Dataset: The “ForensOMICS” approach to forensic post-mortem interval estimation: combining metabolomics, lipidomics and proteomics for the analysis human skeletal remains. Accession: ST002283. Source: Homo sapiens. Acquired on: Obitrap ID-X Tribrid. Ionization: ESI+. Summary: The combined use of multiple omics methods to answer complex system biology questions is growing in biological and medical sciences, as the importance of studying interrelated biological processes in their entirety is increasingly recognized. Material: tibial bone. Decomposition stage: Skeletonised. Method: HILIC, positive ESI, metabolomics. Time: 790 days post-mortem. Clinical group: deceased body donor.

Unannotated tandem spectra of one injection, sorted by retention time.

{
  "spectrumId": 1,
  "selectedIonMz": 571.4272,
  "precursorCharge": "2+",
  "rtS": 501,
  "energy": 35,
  "data": {"121.6900": 92, "122.7326": 103, "127.0027": 87, "128.9639": 123, "130.0507": 95, "131.4294": 94, "132.4551": 107, "133.0852": 282, "153.1738": 130, "173.4579": 1000, "173.4669": 205, "191.9746": 130, "283.1391": 239, "296.5285": 129, "313.1922": 174, "497.3132": 206, "645.6083": 152}
}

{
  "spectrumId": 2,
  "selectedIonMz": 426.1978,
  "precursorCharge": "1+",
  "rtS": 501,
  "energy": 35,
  "data": {"68.7226": 163, "70.0648": 1000, "77.4669": 145, "80.1684": 144, "88.6595": 161, "118.8869": 179, "121.7593": 185, "123.4525": 167, "173.4558": 462, "173.4650": 411, "217.7251": 172, "403.0236": 181}
}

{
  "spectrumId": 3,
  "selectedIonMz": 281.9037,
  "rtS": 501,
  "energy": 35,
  "data": {"63.7798": 179, "66.4469": 165, "67.0714": 148, "71.5083": 176, "71.9743": 173, "90.9763": 379, "173.4616": 1000}
}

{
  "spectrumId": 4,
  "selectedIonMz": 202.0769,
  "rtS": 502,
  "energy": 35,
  "data": {"58.0648": 39, "84.0804": 33, "144.1013": 1000, "202.0770": 128}
}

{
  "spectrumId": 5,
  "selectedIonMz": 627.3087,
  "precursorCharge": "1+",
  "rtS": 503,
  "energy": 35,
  "data": {"104.9998": 333, "118.0405": 335, "146.8161": 335, "160.2003": 343, "183.0755": 635, "244.1283": 933, "254.1488": 729, "256.1296": 357, "256.8133": 291, "282.1443": 820, "297.2585": 326, "339.1652": 1000, "410.2025": 995, "474.3962": 343, "478.4601": 322, "481.2398": 418, "511.3553": 437}
}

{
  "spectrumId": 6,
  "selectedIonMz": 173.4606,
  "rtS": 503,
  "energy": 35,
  "data": {"51.8234": 543, "58.0683": 491, "71.1201": 685, "82.7361": 530, "82.9775": 508, "92.3299": 532, "100.6365": 548, "139.3854": 533, "146.0869": 545, "173.4640": 1000}
}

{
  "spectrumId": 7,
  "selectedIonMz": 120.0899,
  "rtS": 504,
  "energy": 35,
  "data": {"58.0648": 687, "59.0682": 121, "59.0726": 448, "60.0653": 27, "60.0715": 49, "60.0759": 81, "61.0794": 35, "67.0801": 14, "80.0629": 14, "120.0900": 1000}
}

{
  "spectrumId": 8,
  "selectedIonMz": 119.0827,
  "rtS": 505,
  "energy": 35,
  "data": {"58.0648": 683, "59.0682": 1000, "59.0726": 423, "60.0760": 664}
}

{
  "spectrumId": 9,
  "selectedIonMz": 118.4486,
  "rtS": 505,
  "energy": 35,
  "data": {"58.0648": 1000, "59.0726": 551}
}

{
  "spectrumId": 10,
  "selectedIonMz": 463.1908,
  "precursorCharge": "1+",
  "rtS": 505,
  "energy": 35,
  "data": {"67.0589": 26, "111.9665": 27, "149.0143": 27, "246.0947": 27, "260.1888": 26, "265.1260": 97, "285.6921": 27, "294.2943": 31, "322.1465": 50, "361.1460": 90, "418.1687": 44, "463.1900": 1000}
}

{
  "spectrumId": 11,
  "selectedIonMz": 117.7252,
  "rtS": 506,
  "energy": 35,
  "data": {"58.0648": 1000, "59.0726": 583}
}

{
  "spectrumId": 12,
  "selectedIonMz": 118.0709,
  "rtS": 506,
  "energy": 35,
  "data": {"58.0648": 1000, "59.0726": 634}
}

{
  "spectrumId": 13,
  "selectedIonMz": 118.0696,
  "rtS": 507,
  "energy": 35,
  "data": {"58.0648": 1000, "59.0726": 456}
}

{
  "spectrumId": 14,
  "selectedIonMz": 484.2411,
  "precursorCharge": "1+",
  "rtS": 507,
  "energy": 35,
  "data": {"70.0648": 421, "76.9320": 326, "87.0171": 337, "93.9238": 298, "99.9909": 345, "280.2870": 316, "286.1393": 1000, "301.1264": 331, "413.1306": 359}
}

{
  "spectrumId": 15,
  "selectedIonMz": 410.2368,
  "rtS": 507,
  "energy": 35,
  "data": {"89.0738": 103, "90.0898": 133, "93.0465": 112, "140.0676": 1000, "174.0058": 136, "293.1564": 131, "294.9615": 133, "345.1987": 128, "391.7010": 155}
}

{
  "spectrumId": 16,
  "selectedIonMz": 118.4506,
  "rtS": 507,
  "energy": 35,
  "data": {"58.0648": 1000, "59.0726": 372}
}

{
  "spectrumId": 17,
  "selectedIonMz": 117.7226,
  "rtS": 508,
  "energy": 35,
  "data": {"58.0648": 1000, "59.0726": 641}
}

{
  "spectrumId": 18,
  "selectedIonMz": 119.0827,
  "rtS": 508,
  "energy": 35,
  "data": {"58.0648": 719, "59.0681": 1000, "59.0726": 389, "60.0760": 549, "61.0486": 24, "95.9153": 26}
}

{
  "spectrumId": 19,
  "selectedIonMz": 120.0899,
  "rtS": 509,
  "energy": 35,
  "data": {"58.0648": 679, "59.0366": 19, "59.0681": 106, "59.0726": 464, "60.0715": 48, "60.0760": 104, "61.0793": 23, "120.0900": 1000}
}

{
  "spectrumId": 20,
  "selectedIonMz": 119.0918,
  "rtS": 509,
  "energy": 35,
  "data": {"58.0648": 255, "59.0681": 345, "59.0726": 212, "60.0760": 299, "61.0460": 16, "119.0891": 1000}
}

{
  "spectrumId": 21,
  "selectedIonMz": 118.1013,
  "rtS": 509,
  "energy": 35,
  "data": {"58.0648": 1000, "59.0726": 461}
}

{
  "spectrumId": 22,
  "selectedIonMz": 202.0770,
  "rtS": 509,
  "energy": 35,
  "data": {"86.0356": 34, "100.9758": 39, "104.9148": 31, "108.1114": 30, "115.0165": 32, "144.1012": 109, "192.8359": 37, "202.0770": 1000}
}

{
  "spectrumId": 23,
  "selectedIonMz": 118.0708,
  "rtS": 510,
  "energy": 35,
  "data": {"58.0648": 1000, "59.0726": 680}
}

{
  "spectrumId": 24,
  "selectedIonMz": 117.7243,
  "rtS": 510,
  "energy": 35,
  "data": {"58.0648": 1000, "59.0726": 492, "72.0804": 62}
}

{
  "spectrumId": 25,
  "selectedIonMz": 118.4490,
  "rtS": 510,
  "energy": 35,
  "data": {"58.0648": 1000, "59.0726": 427}
}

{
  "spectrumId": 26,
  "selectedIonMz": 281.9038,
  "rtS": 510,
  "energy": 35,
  "data": {"86.1177": 426, "90.9761": 1000, "105.1023": 475, "137.9917": 502, "147.0805": 556}
}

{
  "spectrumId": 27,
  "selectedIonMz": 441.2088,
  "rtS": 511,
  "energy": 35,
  "data": {"70.0648": 1000, "96.0400": 388, "188.1013": 601, "320.0250": 456, "368.8455": 410}
}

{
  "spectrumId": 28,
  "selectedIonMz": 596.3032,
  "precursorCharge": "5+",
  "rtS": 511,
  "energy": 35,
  "data": {"173.4577": 251, "181.3418": 135, "185.1697": 123, "221.1378": 130, "240.0649": 152, "285.1545": 1000, "312.1549": 162, "337.7522": 143, "366.0009": 148, "408.0294": 134, "541.1118": 156, "557.0875": 147, "579.4786": 248, "596.3035": 242, "670.2695": 172, "1155.7429": 170, "1321.1377": 168, "1622.7594": 161, "1701.8463": 183}
}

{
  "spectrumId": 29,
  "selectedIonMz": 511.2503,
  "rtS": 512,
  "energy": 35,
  "data": {"70.0648": 687, "74.9882": 299, "89.0593": 317, "106.0928": 338, "114.0550": 347, "155.9032": 337, "177.0817": 367, "193.7938": 285, "242.1489": 1000, "402.3772": 320}
}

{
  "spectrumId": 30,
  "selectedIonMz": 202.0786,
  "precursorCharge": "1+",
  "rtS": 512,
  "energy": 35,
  "data": {"93.9377": 29, "144.1013": 103, "167.9759": 29, "202.0768": 1000}
}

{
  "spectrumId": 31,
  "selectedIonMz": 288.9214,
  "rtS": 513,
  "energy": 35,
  "data": {"57.0695": 751, "83.9671": 345, "90.9761": 1000, "95.0714": 309, "171.1368": 714, "243.1883": 338, "285.3318": 372}
}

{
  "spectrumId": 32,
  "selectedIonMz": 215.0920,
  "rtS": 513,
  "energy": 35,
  "data": {"53.0493": 67, "62.0165": 67, "72.0805": 108, "116.0702": 151, "215.0918": 1000}
}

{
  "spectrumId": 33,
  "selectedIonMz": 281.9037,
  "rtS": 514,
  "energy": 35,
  "data": {"57.9524": 541, "86.9244": 593, "90.9762": 1000, "147.1372": 537, "165.0972": 654, "173.0491": 626}
}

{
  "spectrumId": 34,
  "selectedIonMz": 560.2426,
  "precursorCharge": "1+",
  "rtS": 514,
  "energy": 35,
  "data": {"74.0975": 27, "131.1534": 31, "166.8338": 30, "204.1636": 29, "232.1244": 32, "332.9920": 26, "361.1466": 99, "362.1782": 31, "411.7389": 40, "418.1678": 43, "536.4532": 29, "560.2415": 1000}
}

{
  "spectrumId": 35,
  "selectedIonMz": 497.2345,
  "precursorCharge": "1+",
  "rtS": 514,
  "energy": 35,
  "data": {"70.0648": 1000, "74.0653": 277, "79.0105": 273, "226.1180": 330, "242.0708": 307, "254.1124": 851, "325.1494": 839, "394.8752": 296, "492.1467": 271, "497.2341": 546}
}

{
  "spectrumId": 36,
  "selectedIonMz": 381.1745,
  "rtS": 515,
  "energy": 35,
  "data": {"62.8859": 69, "108.1010": 78, "118.0734": 75, "144.0721": 67, "307.1361": 114, "381.1741": 1000}
}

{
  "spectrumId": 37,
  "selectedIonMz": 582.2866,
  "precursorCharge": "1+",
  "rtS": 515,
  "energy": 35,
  "data": {"110.9349": 89, "199.8341": 94, "250.0265": 98, "268.1279": 159, "296.1232": 775, "367.1606": 894, "424.1821": 1000, "495.2187": 618, "566.2560": 127}
}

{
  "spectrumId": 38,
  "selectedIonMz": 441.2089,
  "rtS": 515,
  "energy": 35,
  "data": {"70.0647": 1000, "79.8863": 211, "91.0117": 203, "97.9592": 218, "148.8118": 201, "186.8172": 218, "289.7079": 207, "308.9177": 227}
}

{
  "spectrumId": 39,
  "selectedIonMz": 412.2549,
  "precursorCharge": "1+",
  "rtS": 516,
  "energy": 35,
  "data": {"70.0648": 409, "87.0437": 622, "90.8657": 314, "103.1021": 336, "129.1017": 851, "172.1666": 332, "238.9806": 332, "242.1491": 1000, "245.0487": 337}
}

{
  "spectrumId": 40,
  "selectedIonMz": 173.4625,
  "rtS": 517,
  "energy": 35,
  "data": {"52.9721": 482, "57.6610": 464, "66.8456": 426, "99.0051": 394, "135.1564": 476, "146.7090": 415, "173.4630": 1000}
}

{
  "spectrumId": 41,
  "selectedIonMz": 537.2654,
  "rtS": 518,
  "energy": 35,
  "data": {"89.0590": 410, "92.9675": 356, "100.9007": 393, "111.1145": 330, "133.0852": 438, "196.9066": 349, "242.1491": 568, "267.0807": 390, "282.2777": 494, "296.1231": 583, "339.2014": 1000, "409.1701": 415, "433.4938": 378, "442.7733": 353, "466.1931": 540, "519.2582": 468}
}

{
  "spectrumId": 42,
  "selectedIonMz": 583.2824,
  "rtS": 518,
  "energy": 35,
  "data": {"120.1619": 147, "124.0022": 145, "166.1871": 151, "170.8328": 178, "181.0604": 183, "285.1543": 160, "296.1229": 729, "320.0414": 151, "337.0286": 156, "367.1607": 633, "424.1819": 1000, "489.2213": 161, "495.2182": 608, "568.7939": 158}
}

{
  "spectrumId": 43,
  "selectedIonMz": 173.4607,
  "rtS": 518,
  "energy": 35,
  "data": {"52.7674": 141, "53.1035": 138, "55.5254": 145, "57.4715": 136, "63.4921": 149, "63.5538": 156, "66.0998": 150, "68.7135": 160, "85.4670": 173, "117.9335": 141, "164.6029": 163, "171.9169": 136, "173.4588": 1000}
}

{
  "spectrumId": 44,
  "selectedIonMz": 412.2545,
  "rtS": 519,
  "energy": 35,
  "data": {"87.0436": 1000, "90.9761": 587, "169.9580": 653, "182.7760": 609, "298.7435": 643, "300.8959": 735, "315.8441": 619, "348.0688": 785, "378.9461": 675, "383.2308": 613}
}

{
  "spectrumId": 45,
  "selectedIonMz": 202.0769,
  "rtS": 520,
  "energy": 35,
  "data": {"72.8771": 28, "87.8797": 27, "102.0908": 37, "106.1310": 31, "202.0767": 1000}
}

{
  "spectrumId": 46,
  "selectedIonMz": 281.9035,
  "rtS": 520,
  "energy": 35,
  "data": {"61.8166": 300, "65.4817": 292, "89.1816": 248, "90.9763": 336, "111.2260": 263, "136.2699": 251, "143.9851": 338, "173.4573": 1000, "173.4660": 413, "203.1302": 238}
}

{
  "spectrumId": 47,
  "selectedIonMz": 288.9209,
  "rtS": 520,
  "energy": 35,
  "data": {"57.0695": 689, "86.0960": 391, "90.9761": 1000, "154.8629": 254, "171.1373": 692, "271.7752": 289}
}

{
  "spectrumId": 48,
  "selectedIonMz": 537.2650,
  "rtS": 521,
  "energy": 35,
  "data": {"89.0592": 680, "142.1519": 471, "181.1970": 458, "242.1486": 588, "282.2776": 853, "289.8690": 419, "296.1226": 566, "299.3022": 433, "341.8959": 407, "406.1893": 509, "415.8755": 383, "464.5507": 414, "519.2541": 1000}
}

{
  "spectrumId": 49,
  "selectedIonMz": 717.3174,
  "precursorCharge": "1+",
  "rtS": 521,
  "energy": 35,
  "data": {"127.9438": 177, "131.8553": 173, "296.1248": 540, "367.1630": 705, "424.1853": 1000, "571.2531": 509, "646.1529": 183}
}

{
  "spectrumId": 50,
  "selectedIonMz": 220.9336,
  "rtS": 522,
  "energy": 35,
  "data": {"53.4591": 352, "68.2291": 494, "71.7478": 369, "72.3778": 491, "79.5078": 385, "90.9413": 398, "90.9761": 1000, "109.7552": 465, "111.5036": 372, "120.7745": 369, "132.5150": 391, "173.4599": 643}
}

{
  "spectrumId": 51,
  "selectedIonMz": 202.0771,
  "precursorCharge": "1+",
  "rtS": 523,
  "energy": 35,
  "data": {"69.0456": 32, "91.8574": 36, "178.0493": 33, "202.0769": 1000}
}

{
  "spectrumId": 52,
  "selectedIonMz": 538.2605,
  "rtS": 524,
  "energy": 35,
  "data": {"78.9158": 276, "89.0592": 436, "126.0541": 393, "183.0757": 408, "211.1073": 376, "228.1333": 1000, "239.1017": 718, "243.1446": 507, "278.1111": 370, "296.1237": 567, "311.1329": 364, "367.3215": 325, "403.3074": 383, "436.2163": 370, "464.2135": 510, "520.2485": 365}
}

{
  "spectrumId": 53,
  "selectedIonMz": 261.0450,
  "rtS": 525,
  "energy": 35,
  "data": {"58.8891": 86, "243.0331": 112, "261.0447": 1000}
}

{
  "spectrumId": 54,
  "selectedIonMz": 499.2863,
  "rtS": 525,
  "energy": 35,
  "data": {"70.0648": 376, "86.0960": 429, "127.0859": 507, "148.9552": 311, "155.0807": 428, "156.8913": 328, "161.1563": 304, "173.0914": 1000, "230.1136": 375, "261.8508": 314, "338.0566": 303, "421.7548": 294, "499.2904": 634}
}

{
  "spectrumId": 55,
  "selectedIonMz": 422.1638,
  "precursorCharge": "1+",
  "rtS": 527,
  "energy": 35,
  "data": {"65.9590": 32, "143.8710": 39, "150.9731": 40, "193.1159": 35, "245.2430": 39, "249.7827": 36, "327.7232": 46, "392.1535": 111, "404.1545": 95, "422.1639": 1000}
}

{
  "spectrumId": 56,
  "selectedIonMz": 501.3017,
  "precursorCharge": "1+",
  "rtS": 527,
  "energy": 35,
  "data": {"70.0648": 331, "72.0803": 1000, "87.9820": 299, "88.0125": 257, "119.0651": 267, "126.8684": 268, "138.8577": 303, "199.1432": 513, "228.1346": 347, "311.1686": 289, "327.2003": 752, "349.1743": 369, "426.2703": 385, "482.6620": 355, "484.9572": 338}
}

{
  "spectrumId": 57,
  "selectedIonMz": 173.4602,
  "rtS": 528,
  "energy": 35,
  "data": {"50.4405": 258, "50.5582": 253, "51.6388": 259, "53.9793": 249, "59.1216": 323, "65.4586": 278, "72.1040": 258, "83.8470": 228, "99.9361": 234, "105.3147": 254, "173.4623": 1000}
}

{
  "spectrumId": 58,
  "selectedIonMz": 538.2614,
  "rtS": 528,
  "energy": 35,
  "data": {"86.0443": 557, "89.0595": 696, "91.0344": 541, "126.8509": 577, "162.0664": 728, "182.0578": 620, "195.9802": 558, "228.1333": 1000, "234.8223": 583, "265.9707": 624}
}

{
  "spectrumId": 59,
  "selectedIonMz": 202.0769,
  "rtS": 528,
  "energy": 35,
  "data": {"62.0597": 39, "91.1250": 33, "103.0288": 34, "148.0205": 34, "161.9534": 32, "169.0726": 33, "202.0769": 1000}
}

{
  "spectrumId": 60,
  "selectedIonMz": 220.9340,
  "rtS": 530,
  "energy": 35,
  "data": {"80.8882": 403, "90.9761": 1000, "124.1455": 503, "139.1445": 390}
}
